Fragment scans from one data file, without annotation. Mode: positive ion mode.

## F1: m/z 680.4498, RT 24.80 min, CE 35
m/z	Intensität
637.3052	100
638.3085	24
662.4455	15
524.3708	14
663.4524	9
396.1778	7
556.4089	5
506.3595	5
581.2434	4
556.3635	3

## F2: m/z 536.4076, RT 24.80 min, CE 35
m/z	Intensität
503.1075	100
299.0616	99
184.0733	97
518.3967	65
519.1386	62
504.1078	36
520.1394	33
459.3230	30
281.0510	29
518.4924	25
477.3342	20
519.4018	18
415.0371	12
300.0624	11

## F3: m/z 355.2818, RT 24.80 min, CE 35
m/z	Intensität
285.0093	100
355.2817	24
331.9157	19
286.0095	19
268.9780	7
266.9987	7
332.9166	5
337.2536	4
327.2011	4
339.0380	4
339.2359	3
184.0727	3

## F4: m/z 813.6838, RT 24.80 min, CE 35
m/z	Intensität
795.6735	100
796.5381	57
795.5980	57
794.6031	49
755.4968	39
795.5353	27
796.6793	15
502.3286	13
778.5373	12
777.5222	7
736.5984	6
506.3614	5
631.5025	5

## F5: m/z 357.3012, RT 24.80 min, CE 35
m/z	Intensität
184.0733	100
264.2685	45
236.2372	12
284.2946	9
265.2718	8
311.2942	7
329.2693	5
322.2621	5
185.0767	5
336.2777	4
339.2892	3

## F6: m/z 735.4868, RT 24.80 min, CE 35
m/z	Intensität
735.4873	100
507.2776	7

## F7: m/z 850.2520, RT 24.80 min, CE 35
m/z	Intensität
355.0698	100
791.4525	34
790.5054	33
371.1011	24
429.0888	23
445.1199	22
503.1074	19
815.2146	18
667.4661	18
299.0617	17
356.0700	13
790.5742	13
285.0096	12
359.0280	12

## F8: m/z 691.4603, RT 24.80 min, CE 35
m/z	Intensität
691.4610	100
463.2514	6
566.4907	1
567.4941	1
675.4686	1

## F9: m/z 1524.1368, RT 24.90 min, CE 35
m/z	Intensität
766.5753	100
758.5697	98
806.5684	32
767.5783	21
718.5762	18
807.5730	16
759.5732	16
784.5856	16
808.5815	15
786.6009	14
772.5843	11
787.6031	6
941.6360	5
716.5574	5

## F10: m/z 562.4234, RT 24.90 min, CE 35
m/z	Intensität
544.3923	100
543.4766	69
184.0733	56
545.3908	43
544.5473	39
525.4642	30
544.4803	16
543.4028	16
526.4681	14
404.2360	12
463.3777	11
449.3608	11
544.5102	11
419.3884	10

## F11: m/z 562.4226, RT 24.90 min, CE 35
m/z	Intensität
543.4757	100
544.4070	52
543.4030	48
544.4759	42
525.4638	39
545.4198	27
184.0731	18
526.4682	16
449.3615	14
405.3711	12
419.3869	12
525.3921	11
521.2790	11
463.3759	11

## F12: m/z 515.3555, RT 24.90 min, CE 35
m/z	Intensität
515.3560	100
287.1464	6
499.3630	5
497.3628	2
359.2059	1
479.3522	1

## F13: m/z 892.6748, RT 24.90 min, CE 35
m/z	Intensität
679.4097	100
749.5032	66
875.6442	39
417.3711	25
680.4137	11
846.5249	11
750.5066	9
876.6455	8
623.3618	8
353.2149	8
635.3839	7
291.2298	7
309.1882	6
397.2418	6

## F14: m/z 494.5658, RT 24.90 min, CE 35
m/z	Intensität
494.5656	100
439.2027	7
383.1404	1
476.3813	1
270.3154	1

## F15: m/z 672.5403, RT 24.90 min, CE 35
m/z	Intensität
529.3726	100
655.5134	31
403.2317	18
530.3759	14
613.3461	9
459.2790	7
656.5169	6
335.2570	4
291.2308	3

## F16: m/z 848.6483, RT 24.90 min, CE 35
m/z	Intensität
705.4769	100
635.3831	84
831.6174	39
417.3704	23
706.4800	14
789.5761	12
636.3865	12
579.3356	11
291.2295	10
661.4510	8
832.6204	8
353.2147	7
309.1884	7
788.5666	7

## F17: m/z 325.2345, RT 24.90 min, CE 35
m/z	Intensität
181.1195	100
182.1233	5

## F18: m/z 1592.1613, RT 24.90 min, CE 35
m/z	Intensität
806.5689	100
786.6000	70
808.5831	57
784.5851	39
807.5718	28
785.5879	14
800.6152	10
809.5878	10
787.6028	10
820.5849	9
798.6004	6
822.5988	5
749.5074	5
1533.0881	4

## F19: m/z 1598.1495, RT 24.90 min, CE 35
m/z	Intensität
806.5679	100
792.5903	98
807.5699	20
793.5937	18
820.5848	12
989.6355	6
828.5519	4
808.5796	3

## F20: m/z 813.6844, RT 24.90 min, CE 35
m/z	Intensität
795.6736	100
796.5476	72
796.6724	24
780.5545	24
754.5330	8
753.5294	7
778.5369	6
795.5906	5
736.5986	4
502.3293	4
629.5397	4

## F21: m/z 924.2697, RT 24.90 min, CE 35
m/z	Intensität
429.0881	100
355.0693	66
865.6064	57
359.0278	29
371.1006	25
864.5958	24
445.1193	23
667.4547	21
889.2323	19
430.0887	19
627.4589	13
890.2334	13
341.0171	11
356.0697	11

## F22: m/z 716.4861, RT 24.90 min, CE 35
m/z	Intensität
657.3740	100
533.3815	32
575.5036	30
573.3999	24
454.2560	23
658.3780	20
476.3137	17
699.5435	14
502.3295	14
593.4569	10
480.3451	8
534.3851	6
656.4695	6
533.4209	6

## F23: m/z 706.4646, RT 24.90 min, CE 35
m/z	Intensität
583.4683	100
291.2298	61
661.4507	49
335.2563	27
496.3381	22
579.3368	21
247.2032	16
662.4556	16
292.2328	16
535.3100	15
689.4860	15
580.3387	11
617.4267	11
688.4535	10

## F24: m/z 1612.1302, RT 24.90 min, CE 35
m/z	Intensität
806.5694	100
807.5729	18
820.5846	11

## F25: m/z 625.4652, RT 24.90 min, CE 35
m/z	Intensität
625.4642	100
425.2873	3
553.2976	2
375.1987	2
513.2657	2
287.1463	1
271.1513	1
314.2767	1
313.2740	1
391.1931	1
243.1194	1
199.0936	1

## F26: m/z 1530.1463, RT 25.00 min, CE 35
m/z	Intensität
786.6009	100
744.5533	85
787.6038	19
745.5563	15
800.6164	11
758.5691	10
969.6649	5
1471.0759	5
927.6182	4
785.5893	3

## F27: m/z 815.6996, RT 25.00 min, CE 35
m/z	Intensität
757.5127	100
797.6899	65
756.5011	55
502.3280	16
798.6915	16
779.5422	11
797.5570	11
729.4024	11
506.3606	10
798.5619	9
503.3322	8
633.5207	8
755.4985	6
780.5504	5

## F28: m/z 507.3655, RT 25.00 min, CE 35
m/z	Intensität
339.2502	100
340.2533	11
447.2868	6
227.1252	4
448.2903	4

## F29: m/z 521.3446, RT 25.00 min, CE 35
m/z	Intensität
293.2085	100
333.2397	54
211.0939	36
504.3442	20
184.0732	12
294.2117	11
502.4978	10
521.3446	9
251.1252	7
334.2430	7
347.2940	7
264.2685	6
503.5003	6
503.3367	5

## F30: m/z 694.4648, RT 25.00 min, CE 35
m/z	Intensität
676.4706	100
368.1127	36
677.4721	27
367.1092	25
570.5213	18
524.3703	13
